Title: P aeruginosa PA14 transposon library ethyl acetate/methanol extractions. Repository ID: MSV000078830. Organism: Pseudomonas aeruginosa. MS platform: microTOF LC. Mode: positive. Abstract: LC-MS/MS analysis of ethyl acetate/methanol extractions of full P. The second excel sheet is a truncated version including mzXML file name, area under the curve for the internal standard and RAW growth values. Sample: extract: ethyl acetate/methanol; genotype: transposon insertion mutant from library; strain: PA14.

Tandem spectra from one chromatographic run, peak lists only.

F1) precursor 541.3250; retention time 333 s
102.0912 21
169.0437 15
181.0938 10
203.0276 7
211.1294 37
225.1486 13
245.0363 9
270.1859 7
271.1297 8
277.1240 8
316.0053 11
316.1073 7
329.1240 8
340.3194 31
357.1841 38
371.2038 22
372.2177 9
395.2760 57
396.2618 7
397.2091 8
404.4804 8
541.3321 100

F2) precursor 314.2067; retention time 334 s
104.0454 5
146.0609 7
147.0698 6
160.0827 7
162.0484 6
175.0619 13
185.0177 6
186.0561 8
187.0521 5
188.0697 13
189.0766 12
200.0866 5
210.0905 6
221.0581 5
230.1143 5
231.1210 5
237.1288 6
296.3247 5
297.3438 5
312.2016 9
312.3625 100
314.2088 77

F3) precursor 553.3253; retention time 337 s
169.0465 9
185.0091 9
187.0594 5
196.0856 5
211.1297 67
212.1310 9
219.0168 10
245.0348 5
246.1251 5
271.1251 5
287.1244 5
313.1289 5
317.1209 4
319.1291 5
357.1878 86
358.1946 15
407.2715 58
408.2775 18
409.1779 7
409.2912 28
550.6145 4
553.3335 100

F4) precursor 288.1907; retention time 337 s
78.0450 2
93.0523 2
130.0677 3
135.0562 3
146.0605 3
147.0665 8
158.0568 2
159.0625 5
174.0582 3
175.0600 39
176.0674 3
177.0678 2
186.0560 47
187.0582 7
188.0689 19
189.0778 7
197.0597 2
202.0830 11
203.0822 2
228.1117 2
286.1793 51
288.1950 100

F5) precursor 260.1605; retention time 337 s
93.0584 19
146.0586 49
147.0731 15
162.0566 14
172.0822 14
174.0527 18
175.0593 100
176.0572 24
186.0592 32
188.0647 19
189.0801 14
198.0990 18
200.0870 15
202.0933 22
214.1287 16
244.1690 11
245.1024 31
258.1542 28

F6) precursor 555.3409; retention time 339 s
123.1189 5
169.0463 7
185.0786 5
187.0576 11
197.0867 5
211.1298 23
237.1355 10
239.1563 26
258.1896 6
316.1982 5
317.1359 7
357.1901 38
383.2051 6
385.2231 14
407.2722 18
408.2714 6
409.2887 62
410.2953 21
411.1960 8
417.1674 5
553.3426 32
555.3489 100

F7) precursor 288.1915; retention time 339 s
120.0391 5
130.0661 4
137.0264 4
146.0598 18
147.0668 20
159.0763 5
172.0907 4
174.0613 4
175.0631 81
176.0643 10
177.0722 4
179.1094 7
184.0741 6
186.0534 94
187.0580 14
188.0702 35
189.0735 10
200.0717 10
202.0877 10
227.2037 6
230.1195 5
286.1785 100

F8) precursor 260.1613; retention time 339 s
92.0589 7
98.9725 5
130.0661 5
146.0620 8
147.0602 4
175.0620 50
176.0600 13
183.0981 9
184.0741 6
186.0591 9
188.0693 14
189.0766 5
201.0798 5
203.1368 5
206.1367 6
207.0621 5
215.1000 6
227.0884 5
244.1705 6
245.1163 5
258.1384 8
260.1642 100

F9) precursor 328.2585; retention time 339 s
124.9988 22
159.0773 24
160.0719 13
185.0122 13
189.0540 11
191.0506 13
203.0869 27
217.0739 20
221.1082 12
227.0955 16
228.1405 15
234.0570 14
245.0265 11
255.1256 17
263.0258 12
263.1143 30
273.1363 23
291.1401 12
302.1113 13
307.1957 11
326.2507 42
328.2611 100

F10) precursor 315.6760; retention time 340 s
70.0617 13
90.0276 12
115.0089 12
160.0345 13
161.0521 16
175.0637 100
175.9163 9
179.0497 12
185.0699 12
187.0555 9
188.0707 26
200.0688 11
230.1224 13
243.1344 13
261.0757 15
273.1383 14
274.1295 11
296.3228 26
298.2901 13
308.7841 15
312.3599 32
313.3644 57

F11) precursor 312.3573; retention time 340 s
130.0734 33
133.0490 29
146.0571 50
147.0680 22
159.0683 26
174.0529 20
175.0601 92
180.0747 20
186.0548 100
189.0715 30
198.0941 27
200.0688 52
201.0708 26
204.1010 23
214.0916 29
215.0813 21
224.1109 22
229.1100 29
271.1615 28
296.3312 68
297.1243 26
303.0760 21

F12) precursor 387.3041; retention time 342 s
69.0682 27
81.0683 55
83.0832 63
93.0685 36
95.0830 46
96.0870 8
97.0655 44
105.0623 10
107.0844 100
108.0891 13
109.1011 45
111.0856 9
113.0981 11
121.0980 27
125.0940 9
135.1164 84
136.1224 12
139.1128 13
153.1298 48
163.1473 53
181.0426 8
181.1525 15

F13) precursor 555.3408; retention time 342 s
187.0645 15
191.0135 7
203.0188 10
203.1096 8
211.1339 43
221.0299 7
239.1609 19
270.1826 10
273.1328 15
286.1890 9
313.1069 11
340.3163 11
355.0804 8
357.1882 68
358.1931 12
385.2177 23
409.2895 100
410.2913 26
411.2958 8
425.2406 7
437.2177 7
553.3403 9

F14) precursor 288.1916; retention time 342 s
110.0596 3
118.0687 2
146.0601 8
158.0650 4
159.0673 2
160.0446 2
162.0567 2
170.0565 2
171.0637 2
175.0606 29
176.0638 5
179.1095 2
186.0541 41
186.1468 3
187.0585 2
188.0717 11
189.0855 3
199.0963 2
200.0709 5
240.2311 2
286.1831 37
288.1953 100

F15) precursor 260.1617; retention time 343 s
120.0741 20
146.0553 29
159.0683 11
174.0509 31
175.0595 100
176.0702 14
187.0610 14
188.0732 50
189.0715 15
190.0852 9
203.1369 11
244.1692 18
258.1467 12

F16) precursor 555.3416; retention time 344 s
158.9901 17
163.1460 9
171.1305 9
211.1276 100
212.1313 19
239.1623 32
267.1044 9
281.0538 9
283.2594 9
287.1130 8
340.3194 17
341.3196 27
354.3403 8
357.1839 66
358.1883 10
385.2185 16
409.2907 70
410.2953 14
411.1956 9
411.2910 9
508.1780 8
553.3264 9

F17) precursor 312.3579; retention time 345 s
145.0421 6
146.0649 5
172.0573 3
175.0609 16
176.0797 5
184.0742 5
188.0711 15
198.0903 4
199.0604 4
237.0998 3
244.8870 3
268.2724 3
278.9100 5
296.3313 8
297.3443 3
310.7217 2
312.3622 100

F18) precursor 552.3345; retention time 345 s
97.0857 21
137.1161 13
181.1799 15
183.1500 14
211.1316 19
219.0162 16
225.1524 15
227.0976 13
229.1584 13
239.1589 14
263.0444 14
273.1385 14
297.1219 14
307.1959 19
325.2276 15
331.1513 20
354.3363 14
357.1941 46
385.2159 34
409.2898 100
443.2853 14
550.6249 28

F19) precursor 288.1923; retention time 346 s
119.0704 2
142.0637 2
143.0683 2
146.0648 2
147.0665 7
159.0684 5
172.0740 2
174.0538 7
175.0618 59
176.0697 8
179.1047 2
186.0565 23
187.0595 9
188.0680 22
188.1349 2
189.0722 4
198.1620 4
200.0689 7
201.0731 3
202.0845 6
286.1782 44
288.1965 100

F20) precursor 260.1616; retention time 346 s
119.0774 3
128.0531 5
130.0735 6
146.0571 8
147.0685 6
157.0490 8
159.0609 4
172.0657 4
175.0604 41
176.0637 6
186.0698 6
186.9913 9
188.0701 8
189.0716 10
190.0809 5
194.8649 3
200.0598 5
238.9091 5
245.1763 3
258.1707 6
260.1645 100

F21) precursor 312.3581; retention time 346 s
146.0571 3
159.0638 3
175.0615 11
184.0742 4
186.0512 6
188.0710 6
189.0757 4
193.0982 3
201.9486 4
202.1019 3
209.1019 3
214.1010 3
221.1058 3
228.0982 6
252.0506 3
261.0964 4
268.2202 3
272.0545 3
272.2122 3
277.2411 3
296.3328 10
312.3613 100

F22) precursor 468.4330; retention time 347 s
102.0913 7
123.1175 9
159.1166 7
245.1165 7
250.9690 8
282.1769 12
283.2594 10
311.2933 59
312.2949 21
328.3177 15
329.3211 17
368.3533 100
369.3635 28
370.3574 4
413.3878 8
439.1258 9
468.4324 22

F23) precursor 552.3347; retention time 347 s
135.1082 12
181.1713 16
199.1636 13
201.8580 16
203.0279 14
211.1356 27
239.0471 15
239.1633 23
245.0266 12
260.1599 12
305.1294 22
315.1565 22
340.3165 39
357.1829 80
373.2396 18
382.1835 15
385.2176 15
392.1543 13
409.2883 100
410.2832 13
411.2263 17
550.6290 38

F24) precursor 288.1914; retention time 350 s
110.0662 4
129.0576 5
132.0703 4
144.0763 4
146.0619 19
147.0632 21
159.0623 8
172.0763 8
173.0852 9
175.0604 80
176.0611 18
184.0653 5
186.0559 67
187.0618 10
188.0673 27
189.0722 15
200.0766 11
202.0889 9
203.0913 6
227.0979 4
268.1573 5
286.1806 100

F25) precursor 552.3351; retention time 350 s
98.9725 19
149.0067 12
158.9936 13
163.1458 12
169.0438 12
173.0097 18
181.1578 14
187.0581 21
211.1300 98
221.1126 16
239.1608 24
255.1244 14
263.0414 18
263.1122 12
283.2591 16
286.1738 21
309.1761 13
315.1449 13
357.1885 89
365.2412 12
385.2203 37
409.2906 100

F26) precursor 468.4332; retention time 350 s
102.0890 14
116.0708 7
123.1150 10
184.1635 7
192.1691 6
266.9166 5
311.2935 62
312.2980 19
328.3145 25
329.3323 13
368.3505 100
369.3515 15
426.0145 10
450.4374 7

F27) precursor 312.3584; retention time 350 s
146.0570 13
154.1230 8
159.0682 22
161.0439 8
168.0755 9
172.0822 6
174.0612 7
175.0657 16
179.0752 6
183.0722 6
186.0538 15
188.0743 7
198.0901 9
199.0602 8
214.0915 7
227.0883 5
231.1211 5
271.2138 6
274.1399 8
296.3227 6
297.3220 7
312.3601 100

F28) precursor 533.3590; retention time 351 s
81.0665 6
83.0830 6
85.0249 6
93.0676 5
97.0636 5
107.0841 5
121.0989 3
123.1174 4
135.1172 19
139.1119 6
153.1266 100
154.1332 8
163.1490 39
164.1523 6
171.1382 40
172.1368 5
181.1582 78
182.1621 16
189.1503 5
199.1678 46
200.1703 4

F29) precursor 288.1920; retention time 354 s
105.0361 5
116.0502 5
129.0576 5
146.0590 31
147.0679 20
158.0569 6
159.0693 4
162.0566 7
171.0803 4
172.0822 5
175.0613 65
176.0683 12
184.0777 5
186.0552 52
187.0532 20
188.0714 13
197.0150 5
198.0901 6
201.0767 8
202.0815 12
268.1677 6
286.1793 100

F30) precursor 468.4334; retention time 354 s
82.0712 5
102.0912 6
123.1174 5
162.1297 5
171.1136 4
185.1652 4
191.1720 3
212.1003 4
296.8496 3
311.2919 71
312.3011 11
313.3031 3
328.3187 29
329.3125 8
352.8975 3
354.3416 3
368.3521 100
369.3558 34
370.3527 4
383.3429 3

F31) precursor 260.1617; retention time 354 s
120.0810 5
130.0588 5
131.0712 5
142.1167 5
146.0647 5
147.0658 36
148.0667 9
158.0569 6
159.0600 5
160.0908 8
172.0739 5
175.0643 58
176.0684 7
186.0649 16
188.0727 19
189.0714 5
190.0895 4
200.1047 5
202.0933 4
246.1152 4
258.1513 7
260.1639 100

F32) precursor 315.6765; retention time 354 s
83.0906 16
91.0465 17
146.0647 15
147.0679 30
159.0602 24
162.0566 26
175.0651 100
177.0679 22
177.1272 12
186.0810 24
187.0522 11
188.0676 32
189.0670 20
201.0888 16
217.1897 12
263.1084 18
272.2120 16
296.3289 23
297.3383 25
303.1202 14
312.3622 40
313.3643 16

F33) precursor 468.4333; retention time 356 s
111.1253 4
116.0501 4
123.1133 4
158.0087 4
267.2706 5
311.1068 3
311.2938 36
312.3020 19
315.1447 3
323.3102 3
328.3220 15
334.3250 5
345.2044 3
368.3507 100
369.3517 20
394.3658 6
410.0890 5
412.3923 4
448.2415 3
465.2553 3
468.4397 37

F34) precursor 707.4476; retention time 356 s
111.0446 8
129.0558 10
157.0487 12
163.1491 54
171.1329 13
181.1565 66
182.1590 24
185.1564 8
191.1718 16
193.0869 10
199.1680 100
200.1677 16
209.1853 11
227.1989 22
228.2038 9
239.0819 12
257.1172 11
275.1115 18
289.0382 9
293.1223 14
353.2587 14
455.3271 8

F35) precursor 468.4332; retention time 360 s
81.0684 6
84.0791 3
85.0620 10
95.0862 5
102.0894 49
103.0897 5
123.1170 7
128.1056 5
311.2952 100
312.2970 24
328.3232 4
368.3497 37
369.3508 8
468.4341 9

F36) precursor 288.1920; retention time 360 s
147.0650 9
151.0680 4
154.0677 7
161.0440 7
174.0361 5
175.0609 49
176.0659 9
177.0679 5
184.0726 5
186.0552 43
187.0620 19
188.0708 29
189.0749 13
200.0709 13
201.0798 13
231.1988 4
233.0926 5
260.1598 5
265.0352 5
268.1574 5
271.1930 7
286.1795 100

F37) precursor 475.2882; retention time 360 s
124.0670 7
147.1221 5
248.9735 7
251.0465 57
252.0606 6
269.0522 8
281.1498 5
292.9202 5
307.1068 100
308.1082 12
325.1173 6
335.9823 7
339.2383 5
358.2101 5
363.1761 58
364.1783 13
388.1504 9
422.2603 5
453.8735 9
472.7791 5

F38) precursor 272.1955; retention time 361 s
147.0680 14
159.0660 30
165.0156 16
168.0591 11
172.0739 26
175.0466 12
176.1023 14
184.0741 93
185.0786 14
186.0607 15
189.1066 12
192.0985 17
200.0688 13
217.1522 16
230.1532 16
249.1445 18
258.1891 67
259.1925 26
270.0500 10
270.1890 63
270.3224 13
272.1981 100

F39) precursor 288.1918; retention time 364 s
103.0531 3
130.0661 3
146.0579 11
147.0685 4
156.0758 3
158.0569 3
159.0701 4
160.0424 3
174.0610 4
175.0628 47
176.0654 13
186.0564 31
187.0585 10
188.0704 10
189.0721 9
200.0653 4
202.0908 3
203.0822 3
239.9247 4
243.1144 3
286.1784 45
288.1960 100

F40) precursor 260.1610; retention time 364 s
98.9725 3
109.0987 6
112.9944 4
130.0733 4
133.0562 5
146.0601 13
147.0681 14
153.0250 5
157.0807 4
159.0762 5
162.0647 4
170.0647 4
175.0620 100
177.0679 3
186.0584 12
188.0706 13
189.1176 5
190.0983 5
201.0797 4
229.1582 4
244.1691 9
258.1472 15

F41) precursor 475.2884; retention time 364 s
89.0565 10
182.1247 8
241.1110 9
251.0449 82
252.0370 6
256.1043 18
271.1299 14
289.0167 13
307.1081 100
308.1104 24
311.1969 10
325.1123 12
327.6687 9
357.2334 10
363.1686 98
364.1641 33
365.1798 5
381.1620 12
397.2827 8
399.3818 8
419.2529 12
473.3472 11

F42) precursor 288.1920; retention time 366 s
86.0978 3
130.0658 2
132.0799 2
146.0606 14
147.0575 3
162.0531 3
174.0571 2
175.0626 67
176.0673 10
183.0718 3
186.0559 30
187.0606 5
188.0664 22
189.0743 5
190.0803 2
199.0884 3
200.0757 4
201.0881 2
202.0893 2
286.1818 30
288.1947 100

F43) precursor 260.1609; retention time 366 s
98.0613 5
146.0582 5
147.0580 5
158.0726 5
159.0661 4
175.0600 26
176.0789 4
186.0543 4
188.0645 6
189.0737 9
190.0850 3
202.0748 4
258.1499 4
260.1646 100

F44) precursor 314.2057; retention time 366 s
115.0565 21
124.0951 15
131.0490 13
146.0586 35
160.0744 15
171.0300 16
174.0486 9
175.0623 100
183.0805 9
186.0540 10
188.0702 13
200.1134 10
201.0794 18
201.8574 11
226.0996 13
268.2090 18
286.2164 16
296.3400 24
297.3434 10
312.1979 14
312.3556 38

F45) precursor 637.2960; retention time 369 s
141.0774 11
147.1120 21
161.1327 8
163.0072 11
175.0041 11
182.0298 10
227.0592 8
230.9852 9
260.9928 8
295.1041 16
307.1057 8
326.2161 9
337.0233 61
357.2392 8
393.0828 62
394.0811 19
433.0815 10
469.1159 10
525.1846 26
581.2424 100
582.2495 37
637.2988 17

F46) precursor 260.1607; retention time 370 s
104.0518 7
118.0637 4
130.0617 5
147.0643 9
158.0567 5
159.0680 11
162.0564 6
175.0647 45
176.0597 9
186.0495 5
188.0701 16
190.0365 5
201.0794 7
258.1868 7
260.1638 100

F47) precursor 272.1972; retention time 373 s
116.9859 9
143.0909 9
158.0568 7
159.0653 32
160.0665 12
169.0851 11
172.0765 14
176.0649 7
177.0338 8
182.1160 14
184.0749 48
185.0871 4
186.0944 10
187.1044 6
202.1295 10
263.9671 9
270.1830 66
272.1984 100

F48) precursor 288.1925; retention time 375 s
118.0639 4
130.0661 5
146.0592 6
147.0670 12
158.0569 3
159.0602 4
160.0667 3
175.0618 34
176.0658 9
177.0708 5
178.1297 2
186.0548 22
187.0582 10
188.0699 12
189.0785 7
198.0901 3
200.0826 4
201.0758 4
202.0797 6
271.1929 2
286.1792 40
288.1955 100

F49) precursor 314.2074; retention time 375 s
99.0423 8
119.0276 7
146.0839 5
147.0602 9
160.0828 8
174.0586 9
175.0719 6
176.0685 9
186.0511 9
188.0710 29
197.0866 7
198.1260 11
199.0602 8
200.0687 11
216.0921 8
252.0100 6
255.2279 7
270.2700 9
296.3303 18
312.1873 20
312.3652 19
314.2092 100

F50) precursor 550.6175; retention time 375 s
238.1116 42
263.8017 73
265.0662 48
296.3337 100
298.3471 92
299.3524 40
345.1336 44
509.0689 73
542.2979 52
547.8338 50

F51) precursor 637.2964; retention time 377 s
83.0465 3
141.0672 3
147.1157 16
175.0181 5
189.1647 5
227.0470 4
231.0771 3
239.0491 17
240.0513 6
313.1194 3
337.0215 67
338.0285 12
339.0269 3
393.0851 44
394.0936 6
469.1151 14
525.1821 37
526.1829 15
581.2437 100
582.2407 37

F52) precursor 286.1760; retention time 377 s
119.0704 5
130.0661 13
144.0458 6
146.0606 19
147.0685 9
158.0659 8
159.0603 16
160.0345 15
174.0529 5
175.0591 43
184.0741 6
186.0560 75
187.0589 33
188.0729 21
194.1092 5
202.0826 18
216.1015 6
244.1747 4
270.2072 8
272.2044 6
273.2016 8
286.1794 100

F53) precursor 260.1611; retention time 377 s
133.0563 9
146.0625 21
147.0656 21
159.0699 10
162.0567 11
173.0788 7
175.0630 100
176.0600 8
186.0453 11
188.0743 29
195.0695 7
201.0527 12
209.1125 11
258.1541 9

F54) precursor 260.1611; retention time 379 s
130.0621 16
131.0639 11
143.1215 19
146.0586 11
147.0679 55
159.0682 24
160.0667 26
162.0080 12
174.0612 23
175.0636 100
176.0647 40
186.0597 14
187.1021 7
188.0702 48
189.0539 10
202.0843 12
214.1195 15
258.1588 19

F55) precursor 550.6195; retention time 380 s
247.1663 41
260.1597 35
280.0499 48
281.1817 35
289.0059 41
298.3460 100
343.9504 52
382.3203 32
429.2968 33
524.1501 30
547.3026 27
548.5743 44

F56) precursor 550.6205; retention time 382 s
83.0848 8
171.1219 5
257.2378 15
270.1860 10
286.1845 7
288.2153 5
296.2238 5
298.3501 18
313.2015 8
314.2289 8
331.2090 17
343.2178 7
358.3426 6
528.4637 11
547.3412 10
548.4609 5
548.6096 5
550.6270 100

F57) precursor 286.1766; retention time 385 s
116.0433 4
146.0599 7
147.0704 7
148.0667 4
158.0568 5
159.0646 5
175.0625 32
176.0581 6
177.0593 4
186.0554 69
187.0526 9
188.0692 23
190.0893 4
198.0900 5
200.0959 4
202.0819 12
230.1472 5
258.1771 7
272.2006 21
273.2107 8
284.2897 4
286.1791 100

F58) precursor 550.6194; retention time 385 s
140.1403 5
148.0589 6
184.0911 7
198.0810 9
203.1457 5
229.1677 5
269.0346 5
281.0853 5
286.1844 5
298.3521 11
311.1967 7
314.2175 4
316.2092 7
331.2164 13
332.2240 5
358.1856 4
422.1288 4
439.2052 5
479.2591 5
505.3074 5
548.6093 12
550.6230 100

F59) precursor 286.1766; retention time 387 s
93.0645 8
129.0574 8
130.0586 9
142.0634 8
146.0598 21
147.0665 18
159.0627 9
172.0781 8
174.0538 31
175.0607 81
176.0621 10
185.7987 7
186.0570 100
187.0535 13
188.0737 34
189.0799 10
200.0659 9
202.0852 10
215.0903 7
272.2011 14
284.2036 8
284.2896 15

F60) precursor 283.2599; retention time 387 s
97.0666 12
122.1079 9
129.0936 10
146.0491 27
147.0600 11
159.0600 19
168.0836 13
172.0904 10
175.0672 29
184.0791 20
186.0533 100
188.0733 11
198.0899 16
200.1135 12
216.1011 19
239.1451 21
265.1074 15
268.1570 14
273.0326 16
